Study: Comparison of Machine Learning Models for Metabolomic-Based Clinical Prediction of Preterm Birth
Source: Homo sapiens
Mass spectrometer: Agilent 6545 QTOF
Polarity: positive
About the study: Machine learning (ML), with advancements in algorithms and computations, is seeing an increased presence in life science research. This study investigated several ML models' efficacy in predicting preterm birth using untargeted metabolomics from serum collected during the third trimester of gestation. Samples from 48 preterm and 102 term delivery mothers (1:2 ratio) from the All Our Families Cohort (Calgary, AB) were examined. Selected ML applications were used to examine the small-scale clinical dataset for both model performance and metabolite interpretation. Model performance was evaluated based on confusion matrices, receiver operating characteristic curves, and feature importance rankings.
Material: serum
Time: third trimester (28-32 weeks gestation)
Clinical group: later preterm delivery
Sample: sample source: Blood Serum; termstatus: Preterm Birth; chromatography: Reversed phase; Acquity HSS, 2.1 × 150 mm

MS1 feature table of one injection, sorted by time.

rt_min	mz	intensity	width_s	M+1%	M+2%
3.91	171.065	2.0e3	5	14	-
3.91	195.062	6.2e2	9	-	-
3.92	243.119	2.0e3	8	-	-
3.92	240.158	9.1e2	4	-	-
3.93	104.536	6.7e2	3	-	-
3.93	125.107	2.4e3	4	-	-
3.93	88.039	1.8e3	3	-	-
3.93	179.127	6.6e2	3	-	-
3.94	147.041	2.5e3	4	-	-
3.94	445.230	1.3e3	5	-	-
3.94	650.311	9.5e2	3	33	-
3.94	521.295	9.2e2	8	33	-
3.94	190.084	8.9e2	4	-	-
3.94	480.251	6.8e2	5	-	-
3.94	437.223	6.7e2	4	-	-
3.94	224.127	6.5e2	3	-	-
3.94	172.097	6.4e2	5	-	-
3.94	289.124	2.1e3	4	-	-
3.94	405.217	7.0e2	9	-	-
3.94	280.121	5.4e2	11	-	-
3.95	225.159	3.3e3	4	14	-
3.95	194.117	1.5e3	4	-	-
3.95	191.029	7.4e2	3	-	-
3.95	125.541	7.3e2	6	-	-
3.95	148.562	5.6e2	3	-	-
3.95	344.226	7.4e2	3	-	-
3.95	413.214	7.0e2	4	-	-
3.96	123.080	3.8e3	3	-	-
3.96	123.098	1.0e3	5	-	-
3.96	256.116	8.8e2	4	-	-
3.96	80.507	8.2e2	4	-	-
3.96	488.269	5.6e2	5	-	-
3.96	101.020	2.1e3	3	-	-
3.96	176.068	2.1e3	4	-	-
3.96	247.078	2.0e3	3	-	-
3.96	170.081	1.8e3	3	-	-
3.96	182.115	1.5e3	3	-	-
3.96	303.131	1.5e3	4	-	-
3.96	345.176	1.5e3	3	22	-
3.96	320.124	1.4e3	3	-	-
